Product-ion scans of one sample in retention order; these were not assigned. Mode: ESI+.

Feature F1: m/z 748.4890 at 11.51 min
strong (>30%): 709.377
medium (5-30%): 119.018 143.107 177.111 181.089 270.972 338.962 389.249 406.943 474.934 710.367 711.380 721.789 745.565

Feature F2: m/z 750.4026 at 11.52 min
strong (>30%): 709.378 710.378 711.376
medium (5-30%): 133.088 158.093 177.111 183.098 226.950 270.978 313.203 439.283 563.359 710.316 712.380

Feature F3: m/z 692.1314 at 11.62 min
strong (>30%): 115.119 140.078 212.098 216.921 226.955 252.166 352.894 354.017 403.277 409.209
medium (5-30%): 138.066 389.162 405.246 551.343

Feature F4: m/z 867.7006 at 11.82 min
strong (>30%): 867.702
medium (5-30%): 135.005 141.089 191.097 226.955 255.967 270.981 280.194 301.006 362.918 395.169 430.899 452.281 525.177

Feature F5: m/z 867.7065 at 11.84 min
strong (>30%): 867.701
medium (5-30%): 158.964 189.146 226.948 583.458
weak (<5%): 159.140 181.083 238.940 295.156 331.182 430.926 531.971 569.438 596.477

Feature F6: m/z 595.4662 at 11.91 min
strong (>30%): 595.467
medium (5-30%): 158.966 235.128 291.201 351.166
weak (<5%): 90.981 123.044 137.066 184.886 219.063 305.147 323.068 394.112 593.544

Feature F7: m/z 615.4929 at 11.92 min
strong (>30%): 615.492
medium (5-30%): 158.962 177.061 179.069 205.047 240.124 253.125 320.239 341.145 481.102 481.274 553.328
weak (<5%): 143.045 211.107

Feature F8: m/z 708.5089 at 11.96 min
strong (>30%): 495.265 551.318 552.328 607.388 608.402 663.441
medium (5-30%): 123.046 158.969 197.079 226.953 496.264 609.396 664.460 706.488

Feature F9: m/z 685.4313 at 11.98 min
strong (>30%): 685.433

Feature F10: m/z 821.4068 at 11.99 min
strong (>30%): 685.431 686.437
medium (5-30%): 133.089 205.140 226.950 687.433 727.460
weak (<5%): 145.134 197.118 207.126 213.104 241.043 490.333 687.505

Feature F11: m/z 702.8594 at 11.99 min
strong (>30%): 226.953
medium (5-30%): 135.005 158.967 209.080 221.110 226.863 239.087 245.113 309.199 357.131 362.921 431.262 434.203 468.802

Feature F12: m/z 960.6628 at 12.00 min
strong (>30%): 226.951 294.937 295.150
medium (5-30%): 137.058 159.137 287.088 295.118 296.156 297.129 297.170 298.974 353.157 686.437 960.676

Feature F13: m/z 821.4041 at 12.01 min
strong (>30%): 685.434 686.437
medium (5-30%): 144.117 161.016 213.105 221.132 226.952 227.138 687.441
weak (<5%): 117.097 133.092 176.062 219.160 270.978

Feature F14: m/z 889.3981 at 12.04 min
strong (>30%): 158.968 226.952
medium (5-30%): 90.980 148.094 159.144 227.952 229.129 243.182 283.184 396.204 685.432 686.431 728.627 823.719

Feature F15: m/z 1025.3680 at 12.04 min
strong (>30%): 226.952
medium (5-30%): 158.963 227.949 270.977 361.178 361.211 361.259 362.925 363.171 365.151 365.190 367.167 549.211 685.443

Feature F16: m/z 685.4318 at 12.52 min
strong (>30%): 685.429
medium (5-30%): 132.991 158.966 181.082 195.084 226.947 237.108 251.121 253.143
weak (<5%): 123.045 265.113 267.173 268.122 497.280

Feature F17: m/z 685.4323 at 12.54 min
strong (>30%): 685.429
medium (5-30%): 135.009 226.949 239.092 270.973 343.219 351.171 483.194 683.630
weak (<5%): 211.089 281.130 287.116 346.023 505.080

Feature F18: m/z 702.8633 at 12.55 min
strong (>30%): 226.950
medium (5-30%): 90.982 158.965 191.026 227.124 235.129 298.021 305.226 339.142 362.918 430.917 528.409
weak (<5%): 248.048 303.190

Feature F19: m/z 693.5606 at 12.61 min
strong (>30%): 693.555
medium (5-30%): 179.072 226.943 238.995 311.291 351.174 353.255
weak (<5%): 133.002 158.971 181.082 195.098 243.026 309.166 423.237

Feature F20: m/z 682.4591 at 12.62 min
strong (>30%): 106.954 195.103 202.114 226.950 237.113 267.120 270.978 323.134 341.014 395.160 399.185 409.218 439.193 664.444

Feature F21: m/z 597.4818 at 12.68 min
strong (>30%): 597.480
medium (5-30%): 158.966 181.087 189.051 207.101 209.079 226.954 228.273 240.961 279.151 295.152 312.322 323.155 324.989

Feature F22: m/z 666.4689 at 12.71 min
strong (>30%): 597.480 598.481
medium (5-30%): 163.035 175.131 203.062 226.948 233.172 270.981 323.149 389.252 447.286 467.307 529.223 599.500

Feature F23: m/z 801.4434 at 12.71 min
strong (>30%): 158.966 226.950
medium (5-30%): 90.980 118.095 132.991 133.086 193.082 204.065 214.112 324.106 355.169 399.207 447.291 597.492

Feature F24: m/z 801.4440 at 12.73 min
strong (>30%): 158.965 226.950
medium (5-30%): 89.065 90.981 202.055 239.132 597.493 598.484
weak (<5%): 403.230 733.468 733.560

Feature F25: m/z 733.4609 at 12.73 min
strong (>30%): 597.483 598.490
medium (5-30%): 132.103 175.001 191.035 226.950 237.110 323.144 599.492
weak (<5%): 223.089 253.142 433.100 533.284 666.909

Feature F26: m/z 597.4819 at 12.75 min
strong (>30%): 597.481
weak (<5%): 123.122 132.987 137.058 158.964 181.079 191.032 193.127 195.091 222.120 237.110 269.118 360.205 381.014

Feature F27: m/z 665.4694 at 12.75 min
strong (>30%): 597.478 598.486
medium (5-30%): 447.282 599.482
weak (<5%): 157.125 186.124

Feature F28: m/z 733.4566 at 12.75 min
strong (>30%): 597.479 598.487
medium (5-30%): 226.951
weak (<5%): 253.099 599.482

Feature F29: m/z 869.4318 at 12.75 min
strong (>30%): 226.951
medium (5-30%): 158.963 597.481 598.482
weak (<5%): 227.954 294.933 295.122

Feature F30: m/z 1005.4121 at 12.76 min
strong (>30%): 226.949
medium (5-30%): 227.952 294.937 362.922 430.909
weak (<5%): 191.030 191.138 429.961

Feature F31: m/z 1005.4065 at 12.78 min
strong (>30%): 226.948
medium (5-30%): 158.962 227.958 294.936 362.919 430.905
weak (<5%): 395.203

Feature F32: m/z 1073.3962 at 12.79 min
strong (>30%): 226.949 362.922
medium (5-30%): 172.109 175.136 261.051 298.969 409.223 430.907 498.894 597.471 935.683 982.027
weak (<5%): 460.430

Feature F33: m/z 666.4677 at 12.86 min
strong (>30%): 226.949 597.477 598.480
medium (5-30%): 175.137 215.154 233.173 273.192 323.147 351.236 438.280 447.290 448.288 505.325 599.477

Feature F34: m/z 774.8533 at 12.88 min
strong (>30%): 226.950 362.922 430.910 597.480 774.845
medium (5-30%): 177.112 266.176 298.971 351.168 641.516 771.402 771.556 771.649 772.652

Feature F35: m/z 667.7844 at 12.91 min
strong (>30%): 226.953 597.479 598.483
medium (5-30%): 157.107 157.119 175.134 298.973 311.290 331.213 380.232 447.284 505.332 563.372 599.484

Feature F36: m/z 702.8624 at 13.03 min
strong (>30%): 226.949
medium (5-30%): 79.059 90.983 158.965 161.011 176.067 195.095 227.948 242.917 294.933 362.921 365.170 430.913 431.231

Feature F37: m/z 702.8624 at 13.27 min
strong (>30%): 226.951
medium (5-30%): 158.967 294.939 362.923 430.909

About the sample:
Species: Mus musculus
MS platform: maXis 4G
Extract: methanol-water (7:3)
Treatment: phenylalanocholic, leucocholic and tyrosocholic acid gavage
Time: time point 3
Material: feces
Project: Bile acids gavage experiment
